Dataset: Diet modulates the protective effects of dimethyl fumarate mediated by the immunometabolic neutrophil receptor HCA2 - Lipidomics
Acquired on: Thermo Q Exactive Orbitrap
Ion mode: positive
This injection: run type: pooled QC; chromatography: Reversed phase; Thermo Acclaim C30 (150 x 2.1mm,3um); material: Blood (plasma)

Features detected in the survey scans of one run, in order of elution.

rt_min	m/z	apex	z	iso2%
8.87	1604.091	2.2e6	1	-
8.87	1620.102	2.0e6	-	-
8.87	1629.093	1.3e6	1	98
8.92	2393.683	3.6e6	1	-
8.92	1989.894	3.1e6	2	-
8.92	790.539	2.8e6	-	-
8.92	2380.675	2.7e6	-	-
8.92	1198.346	2.4e6	-	-
8.92	1574.112	2.1e6	2	-
8.92	1981.895	2.0e6	-	-
8.92	1970.882	1.6e6	-	-
8.92	1183.329	1.4e6	2	-
8.92	2340.671	1.2e6	-	-
8.98	1639.141	4.6e6	-	-
8.98	1992.402	4.2e6	-	-
8.98	1209.841	4.0e6	-	-
8.98	1982.393	2.0e6	-	-
9.04	2346.185	4.9e6	2	-
9.04	2333.178	4.7e6	2	-
9.04	601.517	4.1e6	-	-
9.04	2359.178	4.0e6	-	-
9.04	1562.614	3.7e6	-	-
9.04	1567.596	1.8e6	-	-
9.04	1947.389	1.5e6	1	-
9.04	1579.596	1.5e6	1	-
9.09	1907.914	5.5e6	-	-
9.09	1550.111	5.4e6	2	-
9.09	1928.893	5.3e6	2	-
9.09	1490.112	4.9e6	1	38
9.09	1908.413	4.4e6	-	-
9.09	1171.332	4.1e6	-	-
9.09	758.701	3.6e6	-	-
9.09	1951.379	3.4e6	2	-
9.09	1572.102	2.3e6	2	-
9.09	1940.894	2.2e6	2	-
9.09	1608.106	1.9e6	-	-
9.09	2364.656	1.6e6	-	-
9.14	2307.670	5.7e6	1	-
9.14	796.521	5.7e6	1	-
9.14	2334.692	5.4e6	1	60
